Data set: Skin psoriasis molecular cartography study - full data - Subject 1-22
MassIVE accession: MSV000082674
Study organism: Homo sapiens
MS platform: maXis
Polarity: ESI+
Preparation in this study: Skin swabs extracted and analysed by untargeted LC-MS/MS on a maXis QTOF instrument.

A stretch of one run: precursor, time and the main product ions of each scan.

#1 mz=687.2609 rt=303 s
Strong, >25%: 685.3420, 687.2605
Weak, <25%: 227.1253, 245.1386, 280.2605, 298.2690, 316.2871, 651.3589, 684.3409, 684.3804

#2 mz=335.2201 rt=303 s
Strong, >25%: 335.2178
Weak, <25%: 125.1010, 139.1070, 149.0619, 155.1102, 163.1124, 177.0884, 280.2545, 316.2872, 333.2047

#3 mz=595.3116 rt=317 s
Strong, >25%: 593.3319, 595.3101
Weak, <25%: 125.0945, 157.1208, 227.1252, 245.1390, 293.1694, 409.2198, 559.3182, 593.4114

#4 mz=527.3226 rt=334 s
Strong, >25%: 227.1298, 509.3078, 525.3035, 525.3451, 527.3216
Weak, <25%: 123.0791, 153.0911, 213.1162, 355.2131, 509.3685

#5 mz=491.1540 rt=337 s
Strong, >25%: 149.0596, 334.0981, 475.1048
Weak, <25%: 105.0326, 335.1002, 371.0809, 389.0918, 488.3248, 489.2842, 489.3159

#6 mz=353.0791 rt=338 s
Strong, >25%: 335.2205, 353.0784
Weak, <25%: 175.1530, 190.1279, 280.0756, 308.1927, 334.2122, 337.0972, 351.2149, 351.2556

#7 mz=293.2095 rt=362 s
Strong, >25%: 293.2085
Weak, <25%: 109.0271, 111.0825, 141.1210, 149.0996, 273.1841, 275.1656, 275.1975, 291.2024, 291.2440

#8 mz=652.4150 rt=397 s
Strong, >25%: 184.0719, 649.4470, 650.4481, 652.4166
Weak, <25%: 337.1048, 399.2392, 541.3337, 542.3365, 609.3527, 637.4039

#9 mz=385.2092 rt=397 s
Strong, >25%: 324.3252, 349.2353, 385.2103
Weak, <25%: 117.0907, 325.3271, 331.2271, 367.2678, 383.1875, 383.2494

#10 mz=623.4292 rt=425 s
Strong, >25%: 620.4409, 621.4393, 623.4294
Weak, <25%: 241.1621, 295.2098, 417.3183, 435.3223, 605.4200, 607.4445, 619.4398

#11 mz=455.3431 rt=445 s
Strong, >25%: 91.0537, 111.1165, 199.1693
Weak, <25%: 92.0573, 112.1215, 133.0863, 200.1710, 239.0700, 257.0802, 436.3710

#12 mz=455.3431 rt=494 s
Strong, >25%: 455.3372
Weak, <25%: 105.0712, 107.0858, 137.1327, 191.1785, 233.2018, 381.2959, 395.3299, 424.3247, 453.3383
